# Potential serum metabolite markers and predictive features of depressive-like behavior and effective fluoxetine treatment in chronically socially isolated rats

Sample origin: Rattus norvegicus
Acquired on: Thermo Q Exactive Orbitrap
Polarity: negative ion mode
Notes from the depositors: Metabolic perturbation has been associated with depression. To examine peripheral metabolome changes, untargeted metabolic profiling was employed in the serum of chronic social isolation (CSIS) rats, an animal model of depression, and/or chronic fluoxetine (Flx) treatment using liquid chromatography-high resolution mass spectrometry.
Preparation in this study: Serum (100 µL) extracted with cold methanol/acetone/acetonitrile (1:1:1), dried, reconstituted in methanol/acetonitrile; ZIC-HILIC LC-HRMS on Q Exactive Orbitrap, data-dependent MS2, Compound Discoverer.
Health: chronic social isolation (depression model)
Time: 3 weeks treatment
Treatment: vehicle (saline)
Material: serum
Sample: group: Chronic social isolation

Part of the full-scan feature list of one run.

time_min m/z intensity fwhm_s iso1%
17.46 63.9925 8.9e3 30 -
17.51 211.0842 2.5e4 13 -
17.51 340.9600 1.4e4 56 -
17.57 116.9084 2.1e5 46 -
17.57 88.0412 1.2e4 191 -
17.57 147.9430 9.4e3 151 -
17.57 319.2274 7.0e3 40 -
17.62 75.0090 4.5e5 56 -
17.62 126.9371 4.3e5 23 -
17.62 132.8690 4.1e5 23 -
17.62 292.9865 1.7e4 164 -
17.62 112.0054 1.1e4 26 -
17.73 161.0941 1.0e5 13 -
17.73 140.0113 7.4e3 30 -
17.79 174.0028 3.3e5 171 -
17.79 217.0301 1.9e4 56 -
17.79 302.9417 1.1e4 109 -
17.79 122.8996 9.3e3 125 -
17.79 368.9492 9.0e3 33 -
17.79 159.8797 7.8e3 30 -
17.79 136.0526 7.4e3 23 -
17.84 61.9882 5.4e5 33 -
17.84 89.0019 5.8e4 20 -
17.84 215.0334 5.6e4 49 -
17.84 242.0521 4.6e4 53 -
17.84 166.0518 9.6e3 86 -
17.90 82.0303 1.6e4 112 -
17.95 128.8793 2.4e4 46 -
17.95 114.9353 8.6e3 20 -
17.95 293.0488 8.3e3 66 -
18.01 293.1354 5.4e4 20 -
18.01 197.9638 1.7e4 164 -
18.01 159.9803 1.3e4 33 -
18.06 75.0089 4.2e5 26 -
18.06 129.0206 3.6e4 49 -
18.06 73.0296 2.3e4 79 -
18.06 306.9990 1.9e4 20 -
18.06 77.0156 1.3e4 56 -
18.06 119.0264 1.0e4 102 -
18.06 224.0415 8.0e3 39 -
18.06 180.9246 7.7e3 95 -
18.06 129.9609 7.6e3 89 -
18.12 86.0002 1.3e5 13 -
18.12 187.1095 1.1e5 13 -
18.12 375.1384 1.0e5 13 -
18.12 315.1654 5.4e4 13 -
18.12 230.1261 4.6e4 17 -
18.12 407.0758 2.7e4 13 -
18.12 365.1095 2.5e4 13 -
18.12 370.1474 1.7e4 10 -
18.12 68.0142 9.4e3 66 -
18.12 170.9452 9.0e3 141 -
18.17 240.9469 1.1e4 161 -
18.17 219.0151 8.8e3 197 -
18.23 89.0328 3.5e4 30 -
18.23 248.9605 3.0e4 187 -
18.23 89.0068 1.9e4 66 -
18.28 61.9882 5.4e5 13 -
18.28 146.9397 2.9e5 39 -
18.28 115.0220 2.3e4 142 -
18.28 238.9319 1.2e4 138 -
18.28 148.9712 8.9e3 125 -
18.28 158.0469 7.4e3 85 -
18.34 86.0002 1.4e5 16 -
18.34 137.0255 8.8e4 879 -
18.34 89.0476 8.3e4 16 -
18.34 145.0881 1.5e4 99 -
18.34 180.8795 1.3e4 128 -
18.39 126.9372 3.8e5 26 -
18.39 114.9912 1.9e4 134 -
18.39 256.9367 1.3e4 98 -
18.39 129.9375 1.2e4 20 -
18.39 121.0723 1.1e4 128 -
18.39 286.9692 7.4e3 13 -
18.39 438.9167 7.0e3 43 -
18.45 631.3044 1.2e4 46 -
18.45 162.8365 8.5e3 39 -
18.50 89.0160 6.4e4 26 -
18.50 159.1037 1.6e4 59 -
18.50 173.1190 9.1e3 76 -
18.50 143.8662 8.6e3 33 -
18.50 146.0259 8.4e3 69 -
18.56 132.8691 5.2e5 79 -
18.56 101.0255 3.9e5 13 -
18.56 146.9397 3.0e5 66 -
18.56 155.8752 1.7e5 181 -
18.56 116.9299 9.9e4 168 -
18.56 129.0206 3.5e4 98 -
18.56 84.9436 1.6e4 457 -
18.56 80.9172 1.2e4 345 -
18.56 164.8919 1.1e4 158 -
18.56 127.0046 8.9e3 39 -
18.56 265.1478 8.9e3 36 -
18.56 215.0104 7.7e3 86 -
18.56 319.2275 7.2e3 30 -
18.61 116.9084 2.5e5 30 -
18.61 118.9054 2.1e5 92 -
18.61 86.0002 1.4e5 17 -
18.61 73.9707 9.9e4 46 -
18.61 121.0308 9.7e4 1044 -
18.61 89.0027 8.7e4 76 -
18.61 96.9704 4.4e4 424 -
18.61 94.9257 2.6e4 217 -
18.61 98.9079 1.2e4 158 -
18.61 580.2792 1.0e4 89 -
18.61 68.9957 8.6e3 63 -
18.61 163.8406 7.9e3 39 -
18.61 161.0273 7.4e3 190 -
18.61 75.9666 7.2e3 200 -
18.66 77.0156 1.4e4 33 -
18.66 247.8716 7.0e3 75 -
18.72 121.9453 2.7e4 362 -
18.72 159.8704 2.3e4 168 -
18.72 140.0113 7.5e3 30 -
18.77 101.0254 4.4e5 39 -
18.77 71.0139 1.3e5 49 -
18.77 89.0474 7.3e4 46 -
18.77 404.9998 1.2e4 66 -
18.77 210.0704 7.9e3 33 -
18.77 282.9576 7.8e3 99 -
18.83 75.0090 4.1e5 36 -
18.88 89.0082 1.6e4 33 -
18.88 163.9092 1.4e4 92 -
18.94 324.9239 2.0e4 98 -
18.94 127.0046 8.8e3 62 -
18.94 262.9892 8.5e3 49 -
18.94 186.9547 7.3e3 33 -
18.99 337.0127 1.2e4 115 -
18.99 306.9190 1.2e4 213 -
18.99 368.9500 1.1e4 69 -
18.99 360.9740 1.1e4 36 -
18.99 103.9531 9.2e3 13 -
18.99 452.9224 7.4e3 59 -
19.05 112.0054 9.8e3 72 -
19.10 61.9883 4.4e5 13 -
19.10 91.0293 2.7e5 66 -
19.10 148.9810 2.2e4 171 -
19.10 326.9032 1.3e4 135 -
19.10 315.2036 1.2e4 16 -
19.10 236.1055 1.2e4 26 -
19.10 278.9807 8.4e3 69 -
19.10 203.0053 8.1e3 62 -
19.16 89.0476 8.0e4 46 -
19.16 146.9842 6.0e4 184 -
19.16 224.9997 3.3e4 174 -
19.16 269.0253 1.8e4 72 -
19.16 233.1549 1.1e4 122 -
19.16 94.0054 7.2e3 46 -
19.21 71.0139 1.2e5 105 -
19.27 118.9054 2.1e5 36 -
19.27 82.9464 2.0e4 177 -
19.27 108.0468 1.2e4 263 -
19.27 159.9802 8.4e3 85 -
19.27 204.0485 7.1e3 43 -
19.32 132.8693 3.9e5 20 -
19.32 115.0414 1.2e5 488 -
19.32 89.0344 5.0e4 29 -
19.32 89.0157 4.9e4 39 -
19.32 135.0284 1.6e4 148 -
19.32 300.9626 1.2e4 65 -
19.37 88.0413 9.2e3 69 -
19.43 75.0091 3.8e5 16 -
19.48 61.9883 4.7e5 23 -
19.48 101.0254 3.3e5 29 -
19.54 126.9372 5.0e5 82 3
19.54 118.9054 2.5e5 16 -
19.54 116.9085 2.5e5 72 -
19.54 73.9707 1.1e5 345 -
19.54 120.9025 7.5e4 220 -
19.54 238.9499 1.4e4 43 -
19.54 128.0543 1.2e4 233 -
19.54 155.0724 7.2e3 56 -
19.54 304.0254 7.1e3 43 -
19.59 112.9910 1.4e4 46 -
19.59 346.9681 9.8e3 105 -
19.59 166.0518 9.5e3 36 -
19.65 61.9882 4.8e5 29 -
19.65 115.0050 7.0e3 23 -
19.70 89.0342 5.0e4 23 -
19.81 103.9531 8.3e3 23 -
19.86 75.0091 3.7e5 16 -
19.86 136.0527 8.9e3 161 -
19.92 89.0351 3.9e4 20 -
19.92 89.0143 3.1e4 33 -
19.92 215.0105 7.6e3 53 -
19.97 129.0570 5.1e5 23 -
19.97 135.0771 2.4e4 190 -
19.97 174.8658 1.2e4 82 -
19.97 318.9295 9.6e3 23 -
19.97 224.9264 8.1e3 49 -
19.97 123.0100 7.9e3 118 -
20.03 101.0254 3.1e5 112 -
20.03 178.9499 8.3e4 43 -
20.03 348.9401 4.4e4 30 -
20.03 174.9649 3.0e4 39 -
20.03 310.9311 1.7e4 76 -
20.03 235.9727 1.6e4 43 -
20.03 174.9633 1.6e4 33 -
20.03 372.9012 1.6e4 33 -
20.03 484.9144 1.4e4 20 -
